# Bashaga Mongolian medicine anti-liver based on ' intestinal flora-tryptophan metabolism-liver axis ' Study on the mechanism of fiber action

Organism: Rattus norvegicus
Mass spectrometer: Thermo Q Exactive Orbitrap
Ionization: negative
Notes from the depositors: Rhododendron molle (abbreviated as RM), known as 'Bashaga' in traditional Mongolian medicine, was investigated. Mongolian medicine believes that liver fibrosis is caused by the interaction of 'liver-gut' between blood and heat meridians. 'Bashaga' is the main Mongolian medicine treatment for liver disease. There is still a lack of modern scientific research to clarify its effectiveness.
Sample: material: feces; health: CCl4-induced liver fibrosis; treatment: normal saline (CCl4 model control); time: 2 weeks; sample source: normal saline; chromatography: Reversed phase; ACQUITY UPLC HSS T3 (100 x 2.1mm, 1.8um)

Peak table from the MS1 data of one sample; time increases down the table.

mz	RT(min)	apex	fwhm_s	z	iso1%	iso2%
435.2055	3.61	1.4e5	34	-	-	-
345.1921	3.61	1.4e5	34	-	-	-
379.1431	3.61	1.3e5	36	-	-	-
471.1693	3.61	1.3e5	30	-	-	-
321.1375	3.61	1.2e5	21	-	-	-
483.2061	3.61	1.2e5	34	-	-	-
410.2395	3.61	9.9e4	11	-	-	-
331.0847	3.61	9.7e4	15	-	-	-
367.1763	3.61	9.5e4	53	-	-	-
475.2003	3.61	9.5e4	11	-	-	-
385.2234	3.64	4.6e5	39	1	28	-
513.3435	3.64	4.4e5	19	-	-	-
425.3023	3.64	4.1e5	9	-	-	-
365.2334	3.64	4.0e5	11	-	-	-
387.1488	3.64	3.9e5	17	-	-	-
293.1063	3.64	3.2e5	13	-	-	-
489.2707	3.64	2.9e5	17	-	-	-
279.1238	3.64	2.7e5	15	-	-	-
391.1040	3.64	2.5e5	11	-	-	-
403.1410	3.64	2.3e5	26	-	-	-
337.1660	3.64	2.3e5	15	-	-	-
489.0491	3.64	2.3e5	9	-	-	-
495.2955	3.64	2.1e5	36	-	-	-
381.1589	3.64	2.1e5	11	-	-	-
452.1199	3.64	2.1e5	11	-	-	-
343.1765	3.64	2.1e5	19	-	-	-
263.1287	3.64	1.8e5	13	-	-	-
373.1300	3.64	1.6e5	21	-	-	-
457.1904	3.64	1.6e5	34	-	-	-
507.2964	3.64	1.6e5	54	-	-	-
341.1604	3.64	1.4e5	30	-	-	-
601.3050	3.64	1.4e5	28	-	-	-
399.2025	3.64	1.3e5	51	-	-	-
613.1921	3.64	1.3e5	17	-	-	-
455.1747	3.64	1.3e5	39	-	-	-
467.1950	3.64	1.2e5	17	-	-	-
573.2732	3.64	1.0e5	21	-	-	-
369.1917	3.64	1.0e5	37	-	-	-
651.2919	3.68	5.1e5	13	1	33	-
360.0727	3.68	5.0e5	9	-	-	-
378.1195	3.68	4.9e5	11	-	-	-
235.0644	3.68	4.7e5	11	-	-	-
881.3971	3.68	4.7e5	9	-	-	-
493.3008	3.68	4.7e5	9	-	-	-
527.3230	3.68	4.2e5	23	1	36	-
409.2232	3.68	3.9e5	30	-	-	-
445.3285	3.68	3.8e5	9	-	-	-
339.1812	3.68	3.7e5	17	-	-	-
381.2284	3.68	3.6e5	13	-	-	-
269.1395	3.68	3.5e5	32	-	-	-
420.2145	3.68	3.4e5	9	-	-	-
401.2182	3.68	3.3e5	36	-	-	-
533.2964	3.68	3.1e5	15	-	-	-
472.2453	3.68	2.9e5	15	-	-	-
525.3070	3.68	2.7e5	19	-	-	-
408.2242	3.68	2.5e5	11	-	-	-
483.2371	3.68	2.2e5	11	-	-	-
567.3536	3.68	1.9e5	19	-	-	-
413.1638	3.68	1.8e5	54	-	-	-
273.0980	3.68	1.7e5	11	-	-	-
355.1765	3.68	1.7e5	34	-	-	-
225.0764	3.68	1.7e5	9	-	-	-
557.2787	3.68	1.6e5	32	-	-	-
253.1445	3.68	1.6e5	24	-	-	-
445.1534	3.68	1.5e5	28	-	-	-
438.2709	3.68	1.5e5	30	-	-	-
228.0745	3.68	1.4e5	30	-	-	-
324.1326	3.68	1.4e5	19	-	-	-
499.3282	3.68	1.4e5	15	-	-	-
272.1586	3.68	1.3e5	11	-	-	-
371.2075	3.68	1.1e5	52	-	-	-
377.1976	3.68	9.9e4	17	-	-	-
337.2025	3.68	7.9e4	17	-	-	-
481.3172	3.72	4.7e5	22	-	-	-
445.2267	3.72	4.0e5	13	-	-	-
407.1351	3.72	3.9e5	6	-	-	-
419.0810	3.72	3.6e5	13	-	-	-
599.2134	3.72	3.0e5	11	-	-	-
482.2611	3.72	2.4e5	13	-	-	-
423.2965	3.72	2.3e5	11	-	-	-
395.2096	3.72	2.3e5	11	-	-	-
431.2291	3.72	2.2e5	26	-	-	-
714.2872	3.72	2.2e5	11	-	-	-
537.3073	3.72	1.7e5	26	-	-	-
433.2443	3.72	1.6e5	21	-	-	-
451.2007	3.72	1.6e5	21	-	-	-
385.1691	3.72	1.5e5	11	-	-	-
365.1632	3.72	9.3e4	30	-	-	-
489.2516	3.72	9.0e4	13	-	-	-
434.1934	3.72	8.1e4	17	-	-	-
391.2709	3.75	5.0e5	15	-	-	-
581.1667	3.75	4.7e5	9	1	27	-
343.1191	3.75	3.5e5	13	-	-	-
355.1223	3.75	3.4e5	11	-	-	-
377.2911	3.75	3.0e5	9	-	-	-
637.2764	3.75	2.5e5	13	1	40	-
515.3129	3.75	2.5e5	11	1	28	-
277.1080	3.75	1.8e5	13	-	-	-
257.1758	3.75	1.5e5	15	-	-	-
371.1712	3.75	1.3e5	28	-	-	-
569.2032	3.75	1.2e5	11	-	-	-
273.0784	3.75	1.1e5	9	-	-	-
197.0448	3.75	1.1e5	11	-	-	-
463.2907	3.75	1.0e5	15	-	-	-
415.2341	3.75	9.8e4	30	-	-	-
430.2268	3.79	3.9e5	15	-	-	-
627.2082	3.79	3.6e5	9	-	-	-
429.2519	3.79	3.3e5	6	-	-	-
341.1033	3.79	3.1e5	9	-	-	-
313.1082	3.79	3.0e5	19	-	-	-
537.3435	3.79	2.8e5	22	1	34	-
376.1039	3.79	2.7e5	9	-	-	-
657.2182	3.79	2.6e5	9	-	-	-
539.3225	3.79	2.3e5	32	-	-	-
325.2021	3.79	2.3e5	43	-	-	-
519.3169	3.79	2.2e5	34	-	-	-
883.4089	3.79	1.6e5	13	-	-	-
136.8621	3.79	1.5e5	43	-	-	-
407.2080	3.79	1.5e5	32	-	-	-
450.2352	3.79	1.5e5	26	-	-	-
407.3005	3.79	1.5e5	9	-	-	-
329.1971	3.79	1.4e5	37	-	-	-
549.3073	3.79	1.4e5	13	-	-	-
517.3012	3.79	1.4e5	28	-	-	-
478.2922	3.79	1.2e5	26	-	-	-
325.1658	3.79	1.0e5	35	-	-	-
375.2755	3.82	4.7e5	22	1	24	-
479.3015	3.82	4.3e5	24	1	38	-
379.2127	3.82	4.3e5	36	-	-	-
267.1603	3.82	4.0e5	19	-	-	-
369.2283	3.82	4.0e5	54	-	-	-
145.0860	3.82	3.5e5	9	-	-	-
509.3122	3.82	3.1e5	39	1	40	-
363.2388	3.82	3.0e5	11	-	-	-
541.2460	3.82	2.6e5	13	-	-	-
417.1955	3.82	2.5e5	15	-	-	-
661.2495	3.82	2.4e5	9	-	-	-
597.1977	3.82	2.4e5	11	-	-	-
569.2786	3.82	2.4e5	13	-	-	-
521.3321	3.82	1.8e5	11	-	-	-
323.1247	3.82	1.4e5	24	-	-	-
555.2240	3.82	1.3e5	13	-	-	-
545.2788	3.82	1.2e5	28	-	-	-
331.2128	3.82	7.9e4	11	-	-	-
423.2398	3.82	7.4e4	41	-	-	-
553.2465	3.82	7.4e4	22	-	-	-
467.2648	3.86	4.8e5	24	1	31	-
139.1118	3.86	4.7e5	9	-	-	-
341.1970	3.86	4.6e5	28	1	25	-
223.0948	3.86	4.1e5	9	-	-	-
134.8639	3.86	3.7e5	41	-	-	-
401.2546	3.86	3.6e5	13	-	-	-
413.2571	3.86	3.2e5	11	-	-	-
631.2397	3.86	3.2e5	9	-	-	-
373.1869	3.86	3.0e5	30	-	-	-
255.1601	3.86	2.8e5	15	-	-	-
409.2596	3.86	2.5e5	15	-	-	-
267.1238	3.86	2.4e5	17	-	-	-
199.1335	3.86	2.1e5	11	-	-	-
183.1019	3.86	2.0e5	11	-	-	-
419.3129	3.86	2.0e5	11	-	-	-
558.3107	3.86	1.9e5	13	-	-	-
575.3029	3.86	1.7e5	22	-	-	-
411.2040	3.86	1.6e5	30	-	-	-
635.2610	3.86	1.6e5	13	-	-	-
461.2760	3.86	1.3e5	9	-	-	-
222.0927	3.86	1.1e5	30	-	-	-
394.2317	3.86	1.1e5	24	-	-	-
527.2685	3.86	9.2e4	45	-	-	-
269.1759	3.90	3.5e5	13	-	-	-
567.2633	3.90	3.4e5	15	1	36	-
607.3137	3.90	2.8e5	11	-	-	-
475.3067	3.90	2.2e5	9	-	-	-
429.1946	3.90	2.0e5	15	-	-	-
601.2655	3.90	1.9e5	9	-	-	-
295.1550	3.90	1.7e5	39	-	-	-
407.2440	3.90	1.7e5	19	-	-	-
940.3641	3.90	1.3e5	15	-	-	-
583.2947	3.93	2.6e5	19	-	-	-
877.3662	3.93	2.6e5	11	-	-	-
239.0923	3.93	2.4e5	13	-	-	-
553.2085	3.93	1.8e5	13	-	-	-
542.3158	3.93	1.5e5	28	-	-	-
419.1721	3.93	1.2e5	13	-	-	-
855.3425	3.93	1.0e5	9	-	-	-
565.2472	3.93	7.9e4	17	-	-	-
569.3152	3.97	5.0e5	11	1	36	-
387.2028	3.97	4.4e5	9	-	-	-
643.2394	3.97	4.2e5	11	1	35	-
393.2284	3.97	2.8e5	50	-	-	-
676.2249	3.97	2.2e5	9	-	-	-
401.1244	3.97	2.1e5	9	-	-	-
543.2634	3.97	1.4e5	37	-	-	-
311.1866	3.97	1.3e5	28	-	-	-
393.2650	3.97	1.1e5	13	-	-	-
441.2972	3.97	8.9e4	17	-	-	-
372.2475	3.97	6.6e4	17	-	-	-
373.2596	4.00	5.1e5	28	1	23	-
466.2660	4.00	3.0e5	9	-	-	-
213.1128	4.00	2.0e5	13	-	-	-
